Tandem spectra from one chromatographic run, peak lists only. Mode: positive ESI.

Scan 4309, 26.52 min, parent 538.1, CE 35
<pre>
231.1 -- 65
306.1 -- 117
317.0 -- 53
334.0 -- 999
409.0 -- 730
520.1 -- 106
</pre>

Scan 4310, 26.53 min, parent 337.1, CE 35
<pre>
128.9 -- 72
156.9 -- 354
229.1 -- 36
246.9 -- 999
319.0 -- 59
</pre>

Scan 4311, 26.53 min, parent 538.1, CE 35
<pre>
231.1 -- 68
232.0 -- 35
306.0 -- 69
307.1 -- 105
318.1 -- 43
334.0 -- 546
335.0 -- 999
409.1 -- 329
410.1 -- 876
521.2 -- 156
</pre>

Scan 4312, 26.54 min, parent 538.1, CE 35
<pre>
231.0 -- 58
308.1 -- 113
334.1 -- 374
335.1 -- 569
336.0 -- 999
409.0 -- 199
410.1 -- 501
411.0 -- 823
521.1 -- 86
522.1 -- 152
</pre>

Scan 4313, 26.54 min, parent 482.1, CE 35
<pre>
199.1 -- 32
352.1 -- 659
353.1 -- 999
464.2 -- 113
</pre>

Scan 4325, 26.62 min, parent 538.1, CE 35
<pre>
231.0 -- 61
306.1 -- 114
317.1 -- 46
334.0 -- 999
409.2 -- 700
520.1 -- 104
</pre>

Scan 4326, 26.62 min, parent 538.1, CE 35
<pre>
231.0 -- 82
306.1 -- 132
307.1 -- 105
318.2 -- 50
334.1 -- 999
335.0 -- 968
409.1 -- 668
410.1 -- 873
520.2 -- 52
521.1 -- 191
</pre>

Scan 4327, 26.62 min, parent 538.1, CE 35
<pre>
231.1 -- 45
308.1 -- 112
319.2 -- 44
334.0 -- 199
335.0 -- 256
335.9 -- 999
409.1 -- 128
410.1 -- 202
411.1 -- 737
522.1 -- 125
</pre>

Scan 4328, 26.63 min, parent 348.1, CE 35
<pre>
122.9 -- 176
150.9 -- 265
168.9 -- 999
180.0 -- 103
186.0 -- 82
330.0 -- 31
330.8 -- 70
</pre>

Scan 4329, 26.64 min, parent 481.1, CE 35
<pre>
352.1 -- 999
463.2 -- 69
</pre>

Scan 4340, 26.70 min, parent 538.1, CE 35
<pre>
231.1 -- 60
306.0 -- 116
317.1 -- 55
334.0 -- 999
409.0 -- 702
520.2 -- 126
</pre>

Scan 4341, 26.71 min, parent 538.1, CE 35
<pre>
231.0 -- 55
232.0 -- 60
306.1 -- 110
307.0 -- 77
334.0 -- 685
335.0 -- 999
409.1 -- 448
410.1 -- 853
520.5 -- 35
521.3 -- 159
</pre>

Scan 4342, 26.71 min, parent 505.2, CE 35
<pre>
415.2 -- 999
</pre>

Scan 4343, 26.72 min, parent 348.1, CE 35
<pre>
122.9 -- 189
151.0 -- 314
168.9 -- 999
179.9 -- 130
185.9 -- 84
235.0 -- 38
330.1 -- 124
</pre>

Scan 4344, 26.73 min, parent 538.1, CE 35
<pre>
231.1 -- 44
307.9 -- 90
319.2 -- 43
334.0 -- 180
335.1 -- 206
336.0 -- 999
409.2 -- 59
410.2 -- 85
411.1 -- 720
522.3 -- 194
</pre>

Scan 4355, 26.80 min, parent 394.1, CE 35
<pre>
118.8 -- 67
135.9 -- 102
265.0 -- 999
</pre>

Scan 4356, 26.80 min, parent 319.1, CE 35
<pre>
179.1 -- 222
200.9 -- 340
213.1 -- 444
258.1 -- 242
272.9 -- 301
277.7 -- 190
286.0 -- 296
300.3 -- 282
301.0 -- 999
310.0 -- 621
</pre>

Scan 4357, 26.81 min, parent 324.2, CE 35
<pre>
212.1 -- 35
268.1 -- 999
</pre>

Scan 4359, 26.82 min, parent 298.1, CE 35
<pre>
100.9 -- 208
118.8 -- 999
135.9 -- 305
165.9 -- 908
180.0 -- 420
195.1 -- 164
239.1 -- 223
254.1 -- 204
280.2 -- 393
280.9 -- 350
</pre>

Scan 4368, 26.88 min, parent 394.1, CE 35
<pre>
118.9 -- 72
135.9 -- 127
265.0 -- 999
</pre>

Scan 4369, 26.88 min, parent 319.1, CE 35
<pre>
179.1 -- 195
213.2 -- 270
229.0 -- 160
247.1 -- 195
273.2 -- 159
273.9 -- 183
286.2 -- 463
299.9 -- 191
301.1 -- 866
310.1 -- 999
</pre>

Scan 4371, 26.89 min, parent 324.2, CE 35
<pre>
212.0 -- 30
268.1 -- 999
</pre>

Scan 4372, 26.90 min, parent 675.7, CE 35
<pre>
320.4 -- 384
355.1 -- 545
384.3 -- 439
414.6 -- 559
451.7 -- 759
485.2 -- 718
537.7 -- 999
570.8 -- 422
657.1 -- 649
658.3 -- 960
</pre>

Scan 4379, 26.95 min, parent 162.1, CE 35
<pre>
57.9 -- 58
115.9 -- 89
144.9 -- 999
</pre>

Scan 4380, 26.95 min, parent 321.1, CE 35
<pre>
191.9 -- 137
217.0 -- 999
</pre>

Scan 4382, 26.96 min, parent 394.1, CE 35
<pre>
118.8 -- 48
135.9 -- 102
265.0 -- 999
376.2 -- 60
</pre>

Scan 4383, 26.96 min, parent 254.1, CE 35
<pre>
176.1 -- 40
206.0 -- 580
218.0 -- 153
236.0 -- 999
</pre>

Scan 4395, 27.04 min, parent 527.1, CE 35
<pre>
334.0 -- 116
365.2 -- 37
398.1 -- 43
463.1 -- 999
</pre>

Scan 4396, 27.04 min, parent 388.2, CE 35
<pre>
298.2 -- 999
</pre>

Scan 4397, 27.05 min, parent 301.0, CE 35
<pre>
104.9 -- 63
116.9 -- 106
162.9 -- 999
282.2 -- 32
283.1 -- 87
</pre>

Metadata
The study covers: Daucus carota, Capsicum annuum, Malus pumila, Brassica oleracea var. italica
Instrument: LTQ-FT (Thermo Fisher Scientific)
Run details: isolate: KDRI2022_SE62_KP012; organism: Allium cepa; tissue: peeled bulb
Title: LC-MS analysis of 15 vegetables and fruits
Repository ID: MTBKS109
